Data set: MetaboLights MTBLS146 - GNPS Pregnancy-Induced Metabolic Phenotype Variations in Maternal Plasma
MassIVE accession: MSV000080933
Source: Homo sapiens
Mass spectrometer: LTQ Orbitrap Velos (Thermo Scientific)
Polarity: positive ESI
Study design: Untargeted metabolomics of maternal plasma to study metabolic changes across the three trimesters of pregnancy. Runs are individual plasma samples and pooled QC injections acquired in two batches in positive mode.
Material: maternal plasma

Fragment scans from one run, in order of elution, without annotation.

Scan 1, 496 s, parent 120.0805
72.931 <2> / 74.079 <3> / 87.021 <3> / 89.003 <4> / 89.961 <4> / 91.011 <6> / 93.046 <100> / 103.053 <53> / 104.022 <7> / 105.062 <6>.

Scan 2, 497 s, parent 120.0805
59.924 <6> / 73.027 <41> / 80.104 <8> / 89.091 <39> / 90.069 <61> / 92.110 <11> / 102.077 <52> / 104.127 <100> / 105.089 <70> / 117.016 <36>.

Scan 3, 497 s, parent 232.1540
85.088 <76> / 144.165 <4> / 155.112 <2> / 173.108 <100> / 187.124 <5> / 188.146 <3> / 189.137 <17> / 214.140 <3>.

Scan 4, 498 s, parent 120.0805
88.053 <2> / 89.019 <12> / 90.012 <6> / 92.082 <2> / 93.109 <100> / 102.113 <11> / 103.087 <28> / 104.039 <5> / 104.967 <10>.

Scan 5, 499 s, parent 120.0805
86.983 <4> / 88.986 <10> / 89.990 <8> / 92.114 <3> / 93.074 <100> / 94.093 <7> / 102.137 <7> / 103.135 <38> / 104.083 <12> / 105.006 <27>.

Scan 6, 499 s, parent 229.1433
83.061 <4> / 88.086 <4> / 101.139 <2> / 111.137 <5> / 129.035 <32> / 141.098 <5> / 147.034 <38> / 193.119 <12> / 197.014 <4> / 211.107 <100>.

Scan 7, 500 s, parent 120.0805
89.025 <10> / 90.068 <11> / 91.097 <14> / 93.017 <100> / 102.097 <12> / 103.077 <26> / 103.972 <18> / 105.083 <31> / 107.052 <5> / 117.018 <4>.

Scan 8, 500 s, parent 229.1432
88.122 <4> / 101.097 <2> / 111.076 <6> / 129.096 <33> / 147.076 <38> / 185.107 <3> / 193.128 <13> / 197.065 <5> / 201.064 <3> / 211.109 <100>.

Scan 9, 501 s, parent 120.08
74.090 <6> / 88.999 <17> / 90.048 <17> / 92.123 <6> / 93.056 <100> / 102.098 <20> / 103.107 <27> / 103.998 <12> / 105.033 <32> / 116.985 <4>.

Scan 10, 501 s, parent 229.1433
111.134 <5> / 129.093 <32> / 141.127 <4> / 147.104 <41> / 187.162 <2> / 193.132 <11> / 197.081 <4> / 199.088 <3> / 201.140 <3> / 211.152 <100>.

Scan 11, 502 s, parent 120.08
88.083 <4> / 88.996 <14> / 90.002 <17> / 91.106 <18> / 93.015 <100> / 102.086 <18> / 103.057 <18> / 104.060 <16> / 105.011 <31> / 117.026 <4>.

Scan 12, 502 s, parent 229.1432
83.110 <4> / 111.074 <6> / 129.075 <29> / 141.138 <4> / 147.049 <37> / 187.049 <2> / 193.080 <12> / 197.041 <3> / 199.017 <3> / 211.141 <100>.
